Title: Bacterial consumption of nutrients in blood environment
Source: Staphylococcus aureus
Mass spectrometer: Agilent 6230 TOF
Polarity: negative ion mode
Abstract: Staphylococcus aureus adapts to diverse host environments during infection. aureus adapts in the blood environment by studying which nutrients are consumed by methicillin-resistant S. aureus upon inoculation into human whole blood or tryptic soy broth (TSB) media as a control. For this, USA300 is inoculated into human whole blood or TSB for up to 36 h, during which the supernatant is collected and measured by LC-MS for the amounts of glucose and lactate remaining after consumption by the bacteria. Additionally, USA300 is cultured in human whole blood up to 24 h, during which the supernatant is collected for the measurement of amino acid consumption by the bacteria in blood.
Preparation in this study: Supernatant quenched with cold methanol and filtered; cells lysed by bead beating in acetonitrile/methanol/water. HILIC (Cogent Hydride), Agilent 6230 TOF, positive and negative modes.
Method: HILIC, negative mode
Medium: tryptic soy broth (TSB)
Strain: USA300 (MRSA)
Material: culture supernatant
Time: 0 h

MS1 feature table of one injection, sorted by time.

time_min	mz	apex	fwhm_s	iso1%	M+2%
4.22	317.102	1.3e4	21	-	-
4.22	263.107	1.1e4	19	-	-
4.22	547.221	9.4e3	16	-	-
4.22	539.354	9.1e3	42	-	-
4.22	594.288	8.7e3	22	-	-
4.22	166.017	8.6e3	9	-	-
4.22	538.224	8.3e3	15	-	-
4.22	508.243	7.7e3	15	-	-
4.22	542.280	6.9e3	4	-	-
4.22	606.296	6.8e3	18	-	-
4.22	231.140	6.5e3	5	-	-
4.23	489.269	5.5e4	35	33	-
4.23	357.124	2.3e4	15	-	-
4.23	467.218	2.0e4	53	-	-
4.23	289.125	1.8e4	4	-	-
4.23	298.104	1.7e4	30	-	-
4.23	481.151	1.7e4	15	-	-
4.23	481.240	1.5e4	13	-	-
4.23	418.137	1.2e4	7	-	-
4.23	430.161	1.2e4	34	-	-
4.23	555.241	1.1e4	32	-	-
4.23	263.102	1.1e4	11	-	-
4.23	345.154	9.8e3	10	-	-
4.23	430.232	9.5e3	48	-	-
4.23	624.300	9.2e3	53	-	-
4.23	560.280	8.1e3	21	-	-
4.23	863.434	7.9e3	18	-	-
4.23	333.141	7.7e3	11	-	-
4.23	564.302	6.7e3	15	-	-
4.25	325.108	3.9e4	8	-	-
4.25	286.144	1.8e4	7	-	-
4.25	243.133	1.8e4	42	-	-
4.25	445.193	1.6e4	35	-	-
4.25	314.205	1.4e4	32	-	-
4.25	417.210	1.3e4	19	-	-
4.25	443.222	1.3e4	5	-	-
4.25	328.189	1.2e4	7	-	-
4.25	559.240	7.1e3	35	-	-
4.27	278.134	1.5e4	24	-	-
4.27	320.143	1.2e4	19	-	-
